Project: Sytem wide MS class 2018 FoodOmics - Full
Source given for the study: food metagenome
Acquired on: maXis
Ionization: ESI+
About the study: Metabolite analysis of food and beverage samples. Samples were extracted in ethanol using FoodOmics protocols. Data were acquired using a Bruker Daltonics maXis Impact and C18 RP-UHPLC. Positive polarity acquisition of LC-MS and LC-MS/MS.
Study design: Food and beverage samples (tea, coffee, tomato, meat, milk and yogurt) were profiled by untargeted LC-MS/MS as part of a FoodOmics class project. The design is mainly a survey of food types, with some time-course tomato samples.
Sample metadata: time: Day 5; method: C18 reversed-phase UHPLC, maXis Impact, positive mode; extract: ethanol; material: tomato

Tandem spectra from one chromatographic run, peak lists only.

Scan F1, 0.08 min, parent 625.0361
{331.953, 1} {393.970, 2} {413.977, 1} {415.973, 1} {455.986, 2} {475.992, 2}
{477.989, 4} {540.006, 11} {541.009, 2} {558.016, 4} {622.029, 100} {623.031, 19}

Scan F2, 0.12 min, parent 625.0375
{331.953, 2} {351.959, 1} {393.970, 3} {413.976, 2} {415.971, 2} {455.987, 2}
{475.993, 3} {477.989, 4} {540.006, 12} {541.010, 2} {558.017, 5} {622.029, 100}
{623.032, 18}

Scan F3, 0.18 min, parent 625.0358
{331.954, 1} {351.957, 1} {393.970, 3} {413.976, 2} {415.972, 2} {455.987, 2}
{475.993, 3} {477.989, 5} {540.006, 12} {541.007, 2} {558.017, 4} {622.029, 100}
{623.032, 18}

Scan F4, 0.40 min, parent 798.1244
{160.076, 100} {161.079, 12} {177.102, 18} {178.105, 2} {622.030, 20} {623.035, 3}

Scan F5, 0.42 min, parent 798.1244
{132.079, 1} {160.076, 100} {161.079, 11} {177.102, 17} {178.105, 3} {622.029, 18}
{623.033, 3}

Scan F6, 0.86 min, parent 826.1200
{146.060, 2} {188.070, 25} {189.072, 3} {203.051, 2} {205.096, 10} {206.101, 1}
{540.006, 2} {622.028, 100} {623.030, 13} {624.036, 2}

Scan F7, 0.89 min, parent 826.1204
{146.061, 2} {188.070, 28} {189.073, 3} {203.052, 1} {205.096, 11} {206.100, 2}
{540.002, 2} {621.924, 1} {622.029, 100} {623.032, 17} {624.034, 2} {644.009, 1}

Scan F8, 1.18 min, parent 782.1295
{143.074, 2} {144.081, 100} {145.084, 12} {161.108, 17} {162.112, 2} {622.030, 21}
{623.031, 4}

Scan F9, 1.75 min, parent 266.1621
{84.082, 5} {85.030, 4} {112.111, 18} {123.044, 100} {124.046, 9} {129.139, 9}
{153.094, 3} {165.052, 4} {222.113, 18}

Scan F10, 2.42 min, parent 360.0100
{137.059, 100} {138.063, 16} {151.076, 5} {179.072, 16} {203.066, 3}

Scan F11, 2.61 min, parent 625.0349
{331.952, 1} {351.958, 1} {393.971, 2} {413.977, 2} {415.972, 1} {455.986, 2}
{475.992, 3} {477.989, 4} {540.005, 11} {541.008, 2} {558.016, 4} {622.029, 100}
{623.032, 18}

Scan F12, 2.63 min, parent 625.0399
{331.953, 1} {351.961, 1} {393.971, 2} {413.976, 2} {415.973, 1} {455.987, 2}
{475.993, 2} {477.989, 4} {540.005, 12} {541.006, 1} {558.017, 4} {622.029, 100}
{623.032, 18}

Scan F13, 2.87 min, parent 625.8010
{289.942, 1} {290.929, 2} {351.958, 2} {353.954, 1} {393.970, 5} {413.973, 2}
{415.972, 3} {416.975, 1} {455.984, 3} {456.991, 2} {457.987, 1} {475.994, 4}
{476.998, 1} {477.989, 7} {478.992, 4} {540.007, 10} {541.011, 9} {558.017, 5}
{559.021, 3} {622.030, 55} {623.032, 100} {624.035, 18}

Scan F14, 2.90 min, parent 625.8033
{287.947, 1} {289.944, 1} {291.939, 2} {331.955, 3} {351.960, 2} {393.972, 3}
{394.973, 1} {413.979, 3} {415.971, 3} {455.989, 2} {456.986, 1} {457.984, 2}
{475.995, 4} {477.988, 7} {478.992, 3} {540.007, 10} {541.009, 10} {558.017, 3}
{559.019, 3} {622.029, 57} {623.032, 100} {624.034, 18}

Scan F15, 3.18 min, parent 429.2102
{163.042, 5} {249.152, 4} {271.077, 12} {411.196, 17} {429.209, 100}

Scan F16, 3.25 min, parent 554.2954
{153.020, 100} {191.105, 45} {229.141, 51} {300.161, 47} {551.276, 44}

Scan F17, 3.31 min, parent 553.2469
{145.108, 4} {187.107, 4} {509.204, 11} {510.179, 4} {553.247, 100}

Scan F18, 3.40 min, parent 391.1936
{229.141, 12} {230.142, 1} {391.194, 100}

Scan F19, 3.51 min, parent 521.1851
{187.110, 8} {226.154, 5} {271.078, 16} {273.130, 6} {435.181, 32} {436.192, 10}
{477.195, 100} {478.200, 31} {479.201, 6} {501.178, 5} {521.184, 93}

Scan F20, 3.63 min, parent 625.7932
{145.049, 3} {393.971, 3} {455.986, 3} {457.206, 21} {457.707, 11} {458.209, 3}
{477.986, 5} {535.760, 49} {536.262, 31} {536.764, 11} {540.006, 9} {541.008, 6}
{544.765, 4} {558.019, 4} {592.384, 8} {610.394, 4} {616.786, 9} {617.291, 7}
{622.029, 50} {623.032, 100} {624.034, 15} {625.794, 10}

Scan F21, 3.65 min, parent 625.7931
{287.949, 2} {331.953, 2} {393.971, 3} {413.972, 2} {415.971, 2} {455.985, 3}
{457.208, 3} {457.706, 2} {475.991, 4} {476.997, 2} {477.989, 5} {478.992, 2}
{535.760, 7} {536.265, 4} {540.006, 10} {541.007, 9} {542.011, 2} {558.015, 5}
{559.020, 3} {622.029, 54} {623.032, 100} {624.032, 17}

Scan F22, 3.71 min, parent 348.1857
{84.081, 2} {98.977, 2} {100.077, 2} {107.086, 2} {112.113, 8} {123.044, 100}
{124.048, 8} {129.138, 6} {136.074, 2} {137.059, 4} {159.065, 2} {165.055, 12}
{202.107, 5} {216.121, 2} {221.126, 2} {222.112, 67} {223.116, 7} {293.186, 27}
{294.185, 4} {303.049, 29} {304.058, 2} {340.995, 3}

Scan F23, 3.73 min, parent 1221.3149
{129.054, 2} {147.065, 2} {303.049, 100} {304.053, 15} {305.055, 2} {465.103, 15}
{466.106, 4} {611.161, 3}

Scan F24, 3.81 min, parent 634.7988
{127.038, 7} {145.049, 13} {163.060, 6} {255.209, 8} {430.331, 7} {457.206, 47}
{457.708, 24} {458.210, 9} {535.761, 100} {536.263, 64} {536.766, 20} {544.766, 11}
{545.267, 7} {592.384, 15} {593.389, 5} {610.395, 12} {611.400, 6} {616.788, 17}
{617.288, 15} {625.795, 24} {626.296, 15} {626.797, 7}

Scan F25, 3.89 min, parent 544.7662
{115.040, 6} {127.038, 5} {145.048, 8} {161.134, 6} {163.042, 5} {255.208, 11}
{273.224, 7} {274.227, 4} {430.331, 23} {431.337, 8} {448.343, 15} {457.205, 51}
{457.706, 20} {458.207, 7} {512.747, 4} {526.753, 13} {527.250, 4} {535.762, 100}
{536.263, 60} {536.765, 12} {537.263, 5} {544.767, 8}

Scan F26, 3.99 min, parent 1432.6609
{652.399, 2} {1030.513, 4} {1031.534, 2} {1048.537, 4} {1090.544, 3} {1091.537, 3}
{1108.557, 2} {1109.569, 2} {1210.591, 15} {1211.594, 10} {1212.604, 2} {1268.574, 2}
{1270.610, 100} {1271.612, 66} {1271.733, 2} {1272.614, 19} {1273.614, 6} {1289.626, 2}
{1372.654, 4} {1373.639, 3} {1374.640, 2} {1432.660, 49}

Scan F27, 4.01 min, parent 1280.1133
{145.048, 2} {255.212, 1} {472.342, 2} {592.386, 1} {652.408, 2} {814.460, 1}
{1030.520, 3} {1031.519, 2} {1048.535, 4} {1090.541, 3} {1091.552, 2} {1108.549, 2}
{1210.588, 25} {1211.590, 15} {1212.590, 6} {1213.600, 2} {1270.609, 100} {1271.611, 64}
{1272.614, 28} {1273.620, 9} {1274.623, 3} {1275.621, 1}

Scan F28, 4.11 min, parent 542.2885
{85.030, 4} {97.028, 4} {127.039, 5} {145.048, 7} {161.131, 14} {163.059, 4}
{255.210, 9} {273.222, 6} {430.332, 12} {431.335, 5} {432.349, 3} {435.275, 5}
{448.340, 8} {449.348, 4} {457.205, 60} {457.709, 19} {458.211, 5} {527.765, 7}
{528.263, 4} {535.761, 100} {536.264, 26} {536.763, 11}

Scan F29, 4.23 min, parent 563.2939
{121.065, 8} {127.038, 4} {145.049, 11} {161.133, 6} {163.059, 4} {255.209, 6}
{430.331, 6} {457.206, 42} {457.709, 12} {458.207, 4} {490.353, 9} {512.243, 11}
{512.742, 4} {517.752, 4} {518.246, 4} {526.756, 38} {527.257, 19} {527.759, 6}
{535.761, 100} {536.264, 36} {536.763, 11} {556.765, 10}

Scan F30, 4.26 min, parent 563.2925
{127.039, 7} {145.050, 22} {149.095, 15} {161.131, 8} {255.212, 12} {273.220, 9}
{414.335, 19} {435.277, 11} {457.204, 62} {457.708, 20} {474.357, 23} {513.250, 9}
{526.754, 18} {527.257, 11} {527.763, 100} {528.266, 44} {528.763, 15} {535.763, 24}
{536.270, 9} {547.364, 7} {557.773, 22} {558.271, 8}
